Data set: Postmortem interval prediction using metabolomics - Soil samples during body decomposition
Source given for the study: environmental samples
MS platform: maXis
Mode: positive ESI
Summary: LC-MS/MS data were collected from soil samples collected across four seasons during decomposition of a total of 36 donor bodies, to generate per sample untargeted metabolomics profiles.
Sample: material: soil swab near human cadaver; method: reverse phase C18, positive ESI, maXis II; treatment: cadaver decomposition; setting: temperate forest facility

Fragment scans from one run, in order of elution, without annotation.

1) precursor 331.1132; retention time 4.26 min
# big peaks (30-100%)
149.060
# small peaks (0-10%)
111.040, 142.941, 177.090, 182.114, 195.095, 270.147, 273.154, 296.196, 313.214

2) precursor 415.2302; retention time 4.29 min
# big peaks (30-100%)
261.104, 415.230
# mid-size peaks (10-30%)
125.095, 153.080, 223.180, 227.125, 260.968, 262.094, 267.052, 315.221

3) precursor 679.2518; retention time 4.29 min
# big peaks (30-100%)
337.102, 365.131
# mid-size peaks (10-30%)
366.136
# small peaks (0-10%)
337.018, 338.105, 339.115, 367.117, 367.143

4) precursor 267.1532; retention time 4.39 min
# big peaks (30-100%)
111.082, 151.103, 199.063, 207.133, 230.984, 245.063, 246.111, 249.109, 249.139, 263.076

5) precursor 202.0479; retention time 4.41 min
# big peaks (30-100%)
202.045
# mid-size peaks (10-30%)
141.129, 165.088, 165.126, 167.082, 185.112
# small peaks (0-10%)
127.076

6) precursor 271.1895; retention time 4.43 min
# big peaks (30-100%)
271.187
# small peaks (0-10%)
178.157, 183.170, 191.064, 211.154, 227.055, 255.113, 269.125

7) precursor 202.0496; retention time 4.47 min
# big peaks (30-100%)
202.047
# mid-size peaks (10-30%)
85.060, 179.000, 183.071, 184.109, 187.142

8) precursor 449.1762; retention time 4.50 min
# big peaks (30-100%)
449.181
# mid-size peaks (10-30%)
259.157, 429.250, 447.207
# small peaks (0-10%)
209.081, 234.094, 241.139, 333.092, 411.237, 447.287

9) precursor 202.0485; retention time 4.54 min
# big peaks (30-100%)
202.048
# mid-size peaks (10-30%)
179.007, 187.110
# small peaks (0-10%)
163.018

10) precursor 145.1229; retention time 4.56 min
# big peaks (30-100%)
83.048, 89.058, 103.074, 104.007, 121.085, 122.018, 127.114

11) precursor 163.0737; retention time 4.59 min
# big peaks (30-100%)
105.037, 163.073
# mid-size peaks (10-30%)
131.972
# small peaks (0-10%)
121.780, 123.184

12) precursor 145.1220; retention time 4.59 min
# big peaks (30-100%)
87.023, 89.057, 103.031, 122.013
# mid-size peaks (10-30%)
101.061

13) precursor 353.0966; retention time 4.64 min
# big peaks (30-100%)
137.094, 222.032, 351.200
# mid-size peaks (10-30%)
93.074, 169.124, 189.108, 235.154, 251.130, 261.171, 335.169

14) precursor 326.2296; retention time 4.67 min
# big peaks (30-100%)
154.985, 159.085, 169.082, 179.060, 213.112, 225.113, 225.146, 247.202, 271.086, 326.226

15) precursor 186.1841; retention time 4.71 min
# big peaks (30-100%)
186.185
# mid-size peaks (10-30%)
116.106, 146.114, 167.139
# small peaks (0-10%)
121.100, 136.078, 163.114, 167.108

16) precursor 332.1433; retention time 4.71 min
# big peaks (30-100%)
149.061
# mid-size peaks (10-30%)
150.065, 165.058, 313.183
# small peaks (0-10%)
105.034, 167.070, 189.115, 237.230, 315.130, 315.197

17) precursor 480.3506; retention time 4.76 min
# big peaks (30-100%)
198.184, 480.353
# mid-size peaks (10-30%)
199.190
# small peaks (0-10%)
133.084, 233.077, 241.179, 326.211, 330.256, 330.265

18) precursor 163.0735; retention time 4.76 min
# big peaks (30-100%)
105.033

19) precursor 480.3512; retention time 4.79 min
# big peaks (30-100%)
198.185, 480.350
# mid-size peaks (10-30%)
191.028, 233.073, 233.088, 265.115, 305.206, 335.124, 361.276, 441.136

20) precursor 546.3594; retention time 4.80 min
# big peaks (30-100%)
337.102, 546.355
# mid-size peaks (10-30%)
233.076, 338.106
# small peaks (0-10%)
133.095, 293.120, 335.176, 337.021, 338.030, 529.325

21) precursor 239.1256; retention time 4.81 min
# big peaks (30-100%)
163.073
# mid-size peaks (10-30%)
105.033, 117.089, 164.070, 175.112
# small peaks (0-10%)
118.092, 163.046, 203.113, 209.064, 235.030

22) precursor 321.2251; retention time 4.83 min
# big peaks (30-100%)
171.136
# mid-size peaks (10-30%)
172.124, 172.144, 290.154, 319.222
# small peaks (0-10%)
183.069, 193.100, 198.104, 207.046, 297.020

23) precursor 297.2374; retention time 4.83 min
# big peaks (30-100%)
160.119, 279.208, 279.232
# mid-size peaks (10-30%)
95.079, 135.109, 165.121, 173.134, 191.137, 280.239, 297.241

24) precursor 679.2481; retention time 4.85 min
# big peaks (30-100%)
337.103, 365.134
# mid-size peaks (10-30%)
338.104, 366.138
# small peaks (0-10%)
363.179, 367.124, 367.148, 367.215, 367.242, 677.412

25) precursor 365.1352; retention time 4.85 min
# big peaks (30-100%)
171.138, 365.135
# mid-size peaks (10-30%)
172.142
# small peaks (0-10%)
125.089, 243.098, 303.209

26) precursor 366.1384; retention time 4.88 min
# big peaks (30-100%)
171.135, 366.134
# mid-size peaks (10-30%)
172.141
# small peaks (0-10%)
123.037, 151.121, 239.145, 243.098, 249.094, 293.064, 348.238

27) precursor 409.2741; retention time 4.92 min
# big peaks (30-100%)
171.138
# mid-size peaks (10-30%)
171.108, 172.141, 231.186, 407.242
# small peaks (0-10%)
155.120, 221.101, 283.153, 391.251, 407.189

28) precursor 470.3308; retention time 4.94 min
# big peaks (30-100%)
171.138
# mid-size peaks (10-30%)
133.090, 261.111, 453.304, 454.315, 470.328
# small peaks (0-10%)
172.139, 177.113, 349.149, 453.120

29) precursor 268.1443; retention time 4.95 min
# big peaks (30-100%)
97.069, 100.990, 139.070, 159.029, 171.135, 181.167, 215.060, 236.151, 245.042, 253.133

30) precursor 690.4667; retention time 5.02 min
# big peaks (30-100%)
171.137, 690.463
# small peaks (0-10%)
133.084, 172.133, 177.112, 337.105, 365.135, 377.227, 673.401, 673.427

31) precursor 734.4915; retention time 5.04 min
# big peaks (30-100%)
171.136, 734.486
# mid-size peaks (10-30%)
157.063, 172.142, 184.078, 275.131, 337.102, 366.114, 395.201, 718.496

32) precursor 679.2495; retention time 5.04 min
# big peaks (30-100%)
337.104, 365.134
# mid-size peaks (10-30%)
338.107, 366.141
# small peaks (0-10%)
335.188, 339.111, 363.178, 365.055, 677.299, 677.386

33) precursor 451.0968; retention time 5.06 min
# big peaks (30-100%)
451.096
# mid-size peaks (10-30%)
160.986, 171.137, 261.149, 349.202, 375.316, 433.188, 449.255
# small peaks (0-10%)
179.092, 233.087

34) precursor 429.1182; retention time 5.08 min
# big peaks (30-100%)
179.008, 183.146, 193.045, 341.059, 359.057, 367.213, 385.085, 386.076, 386.107, 427.188

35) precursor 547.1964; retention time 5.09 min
# big peaks (30-100%)
337.100
# mid-size peaks (10-30%)
233.066, 338.107
# small peaks (0-10%)
151.064, 234.083, 333.184, 335.193, 335.218, 437.234, 545.326

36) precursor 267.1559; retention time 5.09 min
# big peaks (30-100%)
267.158
# mid-size peaks (10-30%)
95.090, 129.085, 141.083, 158.986, 193.157, 221.161, 231.199, 265.110
# small peaks (0-10%)
215.041

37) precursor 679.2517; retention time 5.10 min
# big peaks (30-100%)
337.101, 365.133
# mid-size peaks (10-30%)
366.137
# small peaks (0-10%)
243.103, 335.180, 338.105, 365.221, 366.053, 366.085, 677.398

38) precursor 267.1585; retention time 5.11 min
# big peaks (30-100%)
267.157
# mid-size peaks (10-30%)
95.047, 97.069, 118.040, 175.088, 185.125, 235.086, 247.174, 249.114, 263.060

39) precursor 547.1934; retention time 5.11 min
# big peaks (30-100%)
337.105
# mid-size peaks (10-30%)
233.073, 338.107
# small peaks (0-10%)
251.122, 335.226, 337.026, 338.074, 339.116, 545.288, 545.327

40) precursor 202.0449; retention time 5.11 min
# big peaks (30-100%)
202.049
# mid-size peaks (10-30%)
202.006, 202.178
# small peaks (0-10%)
201.068, 201.104, 202.120

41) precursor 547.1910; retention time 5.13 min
# big peaks (30-100%)
337.103
# mid-size peaks (10-30%)
338.105, 545.321
# small peaks (0-10%)
115.959, 227.134, 233.039, 233.073, 335.216, 337.202, 528.312

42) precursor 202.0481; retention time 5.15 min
# big peaks (30-100%)
202.051
# mid-size peaks (10-30%)
97.986, 131.984, 182.040, 183.094, 199.055
# small peaks (0-10%)
187.094

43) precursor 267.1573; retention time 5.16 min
# big peaks (30-100%)
267.158
# mid-size peaks (10-30%)
125.096, 251.108
# small peaks (0-10%)
125.062, 147.072, 197.121, 223.142, 237.115, 251.191, 254.101

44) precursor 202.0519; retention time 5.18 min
# big peaks (30-100%)
202.054
# mid-size peaks (10-30%)
87.025, 155.111, 161.997, 162.091, 170.074

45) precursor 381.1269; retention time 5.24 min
# big peaks (30-100%)
381.122
# mid-size peaks (10-30%)
163.111, 183.102, 203.132, 217.172, 255.102, 307.224, 379.262
# small peaks (0-10%)
167.104, 347.211

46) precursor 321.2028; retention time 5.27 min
# big peaks (30-100%)
113.098, 139.035, 147.079, 243.167, 255.193, 259.163, 262.953, 264.088, 286.135, 319.213

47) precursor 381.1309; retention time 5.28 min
# big peaks (30-100%)
200.120, 243.105, 278.140, 313.135, 315.177, 361.266, 363.212, 379.177, 379.208, 379.325

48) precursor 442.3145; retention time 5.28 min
# big peaks (30-100%)
442.313
# mid-size peaks (10-30%)
233.075
# small peaks (0-10%)
83.047, 100.048, 181.001, 198.158, 199.131, 299.252, 300.258, 369.175

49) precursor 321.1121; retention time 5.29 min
# big peaks (30-100%)
321.108
# mid-size peaks (10-30%)
80.945, 125.058, 157.083, 176.083, 196.999, 263.074, 271.167, 306.161, 319.193

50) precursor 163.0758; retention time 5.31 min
# big peaks (30-100%)
105.032, 163.075

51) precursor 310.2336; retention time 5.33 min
# big peaks (30-100%)
109.102, 291.180, 291.197, 310.230
# mid-size peaks (10-30%)
99.074, 150.983, 208.203, 247.195, 292.200, 293.190

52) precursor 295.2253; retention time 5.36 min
# big peaks (30-100%)
99.081, 107.088, 109.100, 133.106, 151.110, 161.136, 197.161, 249.221, 267.226, 277.204

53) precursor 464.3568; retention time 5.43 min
# big peaks (30-100%)
226.214
# mid-size peaks (10-30%)
227.221
# small peaks (0-10%)
228.226, 282.192

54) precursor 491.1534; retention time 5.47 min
# big peaks (30-100%)
105.036, 149.060, 197.012, 215.020, 227.198, 334.100, 371.078, 389.117, 475.097, 489.288

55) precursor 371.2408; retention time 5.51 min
# big peaks (30-100%)
371.236
# mid-size peaks (10-30%)
189.113
# small peaks (0-10%)
105.021, 125.093, 171.103, 173.101, 190.114, 207.110, 227.129, 343.021

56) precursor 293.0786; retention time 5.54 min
# big peaks (30-100%)
293.078
# mid-size peaks (10-30%)
99.082, 109.101, 203.978, 209.154, 233.159, 245.192, 259.181, 277.196
# small peaks (0-10%)
149.053

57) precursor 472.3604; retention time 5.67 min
# big peaks (30-100%)
236.148, 472.363
# mid-size peaks (10-30%)
454.350
# small peaks (0-10%)
105.034, 171.135, 233.083, 237.153, 261.106, 337.100, 470.188

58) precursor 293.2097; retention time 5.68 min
# big peaks (30-100%)
98.984, 291.194
# small peaks (0-10%)
107.072, 209.112, 229.086, 246.177, 249.197, 264.786, 275.214, 291.128

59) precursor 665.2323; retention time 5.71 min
# big peaks (30-100%)
337.104, 351.121
# mid-size peaks (10-30%)
338.105, 352.121
# small peaks (0-10%)
351.028, 353.129, 663.437

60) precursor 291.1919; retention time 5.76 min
# big peaks (30-100%)
291.192
# small peaks (0-10%)
179.136, 203.084, 219.179, 233.083, 259.080, 275.153, 275.204, 282.111, 289.196

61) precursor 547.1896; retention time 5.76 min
# big peaks (30-100%)
337.105, 338.112
# mid-size peaks (10-30%)
233.082
# small peaks (0-10%)
253.133, 301.127, 305.122, 313.122, 337.046, 544.350, 545.317

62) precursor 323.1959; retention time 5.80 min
# big peaks (30-100%)
136.999, 323.194
# mid-size peaks (10-30%)
155.017, 211.074, 249.131, 267.134, 305.222, 321.153, 321.171, 321.243

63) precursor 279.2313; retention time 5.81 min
# big peaks (30-100%)
80.949, 95.080, 139.112, 151.139, 175.147, 179.183, 195.142, 206.193, 219.209, 263.234

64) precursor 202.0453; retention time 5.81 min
# big peaks (30-100%)
202.043
# small peaks (0-10%)
141.935

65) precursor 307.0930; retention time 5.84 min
# big peaks (30-100%)
307.089
# mid-size peaks (10-30%)
163.072
# small peaks (0-10%)
105.027, 143.111, 163.038, 201.040, 283.017, 290.148, 291.186, 291.209

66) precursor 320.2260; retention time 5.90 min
# big peaks (30-100%)
301.220, 302.222, 320.223
# mid-size peaks (10-30%)
107.092, 155.076, 175.100, 196.980, 197.010, 303.116, 318.217

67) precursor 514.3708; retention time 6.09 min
# big peaks (30-100%)
514.368
# small peaks (0-10%)
106.021, 106.037, 133.088, 199.118, 291.235, 371.245, 495.324, 503.127, 512.402

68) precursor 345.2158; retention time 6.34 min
# big peaks (30-100%)
163.074, 345.213
# mid-size peaks (10-30%)
105.033, 164.078
# small peaks (0-10%)
120.960, 138.087, 179.146, 227.182, 274.878, 279.219

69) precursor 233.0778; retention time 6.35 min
# big peaks (30-100%)
233.076
# small peaks (0-10%)
179.988, 200.104

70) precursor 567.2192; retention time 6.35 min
# big peaks (30-100%)
567.216
# mid-size peaks (10-30%)
227.199, 347.111
# small peaks (0-10%)
233.079, 267.157, 365.132, 365.157, 445.168, 553.378, 565.333

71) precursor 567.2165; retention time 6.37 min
# big peaks (30-100%)
567.217
# mid-size peaks (10-30%)
227.200, 347.106, 565.331
# small peaks (0-10%)
228.192, 233.076, 365.112, 445.171, 565.233, 565.280

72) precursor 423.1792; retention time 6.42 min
# big peaks (30-100%)
423.177
# mid-size peaks (10-30%)
227.197
# small peaks (0-10%)
125.100, 177.091, 180.987, 187.140, 229.208, 301.144, 421.228, 421.290

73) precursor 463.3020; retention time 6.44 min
# big peaks (30-100%)
463.304
# mid-size peaks (10-30%)
227.204
# small peaks (0-10%)
93.064, 133.088, 163.069, 226.212, 266.158, 337.158, 377.835, 461.311

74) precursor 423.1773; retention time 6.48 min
# big peaks (30-100%)
423.178
# mid-size peaks (10-30%)
301.141
# small peaks (0-10%)
82.947, 92.945, 180.985, 227.197, 302.146, 406.218, 421.260, 421.288

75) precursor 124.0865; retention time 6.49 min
# big peaks (30-100%)
124.086
# mid-size peaks (10-30%)
105.073

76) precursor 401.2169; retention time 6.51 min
# big peaks (30-100%)
163.076, 169.012, 187.022, 215.021, 271.077, 399.261
# mid-size peaks (10-30%)
78.096, 225.084, 283.281, 289.052

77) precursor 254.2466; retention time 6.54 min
# big peaks (30-100%)
237.218, 254.243
# mid-size peaks (10-30%)
97.065, 123.117, 161.125, 167.134, 181.040, 195.196, 235.136, 235.203

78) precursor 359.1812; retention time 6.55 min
# big peaks (30-100%)
163.072
# mid-size peaks (10-30%)
164.034, 164.083, 225.149, 254.245, 279.208, 298.291, 343.165, 357.118
# small peaks (0-10%)
249.242

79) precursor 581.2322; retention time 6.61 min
# big peaks (30-100%)
151.111, 163.068, 227.126, 261.100, 265.131, 267.159, 337.096, 361.122, 379.191, 579.322

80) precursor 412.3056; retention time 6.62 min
# big peaks (30-100%)
98.988, 130.045, 133.087, 148.062
# mid-size peaks (10-30%)
98.961, 169.159, 215.165, 239.120, 265.246, 395.372

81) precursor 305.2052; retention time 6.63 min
# big peaks (30-100%)
305.206
# mid-size peaks (10-30%)
93.065, 199.160, 227.196, 278.105, 283.232, 285.203, 289.284
# small peaks (0-10%)
168.140, 244.181

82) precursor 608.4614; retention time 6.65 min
# big peaks (30-100%)
282.278
# mid-size peaks (10-30%)
283.280, 370.245
# small peaks (0-10%)
164.085, 237.103, 267.155, 311.265, 365.138, 605.371, 606.414

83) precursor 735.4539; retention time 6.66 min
# big peaks (30-100%)
735.450
# mid-size peaks (10-30%)
365.091, 365.131, 733.444
# small peaks (0-10%)
228.204, 391.212, 393.170, 437.254, 501.229, 733.507

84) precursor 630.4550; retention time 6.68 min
# big peaks (30-100%)
325.196, 326.202, 630.453
# small peaks (0-10%)
319.229, 327.196, 337.103

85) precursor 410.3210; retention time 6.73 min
# big peaks (30-100%)
410.320
# small peaks (0-10%)
89.056, 130.057, 227.202, 235.203, 253.186, 259.133, 280.145, 321.256, 343.222

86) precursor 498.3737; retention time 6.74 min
# big peaks (30-100%)
498.377
# mid-size peaks (10-30%)
255.230
# small peaks (0-10%)
92.083, 133.085, 199.094, 256.232, 266.232, 388.961, 421.236, 485.329

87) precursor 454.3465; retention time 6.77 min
# big peaks (30-100%)
454.348
# mid-size peaks (10-30%)
255.231
# small peaks (0-10%)
112.055, 133.083, 163.071, 256.229, 256.238, 377.211, 412.350, 439.265

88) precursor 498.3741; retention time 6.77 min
# big peaks (30-100%)
255.229, 256.242, 277.109
# mid-size peaks (10-30%)
162.100, 173.093, 183.972, 193.107, 376.216, 495.262, 496.383

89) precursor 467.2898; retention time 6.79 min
# big peaks (30-100%)
227.198, 255.228, 467.288
# mid-size peaks (10-30%)
228.206, 465.321
# small peaks (0-10%)
169.052, 177.126, 221.139, 226.215, 256.236

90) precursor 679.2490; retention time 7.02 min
# big peaks (30-100%)
337.102, 365.134
# mid-size peaks (10-30%)
366.137
# small peaks (0-10%)
227.196, 338.107, 365.052, 367.137, 675.484, 677.419, 677.456

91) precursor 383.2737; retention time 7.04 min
# big peaks (30-100%)
383.277
# small peaks (0-10%)
133.053, 227.118, 247.231, 253.074, 293.179, 324.299, 381.061, 381.298, 381.347

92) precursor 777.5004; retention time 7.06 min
# big peaks (30-100%)
777.496
# small peaks (0-10%)
98.980, 171.139, 337.118, 355.218, 451.270, 633.378, 773.529, 774.555, 775.458

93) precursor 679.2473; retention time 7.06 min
# big peaks (30-100%)
337.101, 365.135
# mid-size peaks (10-30%)
366.141
# small peaks (0-10%)
98.984, 331.185, 331.225, 338.105, 351.264, 352.267, 677.378

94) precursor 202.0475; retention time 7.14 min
# big peaks (30-100%)
202.048
# mid-size peaks (10-30%)
167.105, 169.086

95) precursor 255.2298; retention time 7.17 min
# big peaks (30-100%)
127.096, 199.164, 219.153, 219.212, 237.178, 237.221
# mid-size peaks (10-30%)
95.079, 139.111, 149.102, 177.158

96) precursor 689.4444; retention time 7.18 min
# big peaks (30-100%)
337.103, 689.439
# mid-size peaks (10-30%)
338.106
# small peaks (0-10%)
163.072, 213.050, 255.227, 351.264, 365.134, 479.254, 687.455

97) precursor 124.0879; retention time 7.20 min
# big peaks (30-100%)
124.086
# mid-size peaks (10-30%)
95.084

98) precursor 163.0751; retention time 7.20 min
# big peaks (30-100%)
105.034, 163.075

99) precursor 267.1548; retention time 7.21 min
# big peaks (30-100%)
92.945, 96.076, 121.090, 247.237, 251.195, 265.247

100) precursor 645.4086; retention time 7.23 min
# big peaks (30-100%)
337.100
# mid-size peaks (10-30%)
333.231, 334.240, 338.106
# small peaks (0-10%)
98.982, 249.210, 251.123, 283.263, 365.134, 642.488
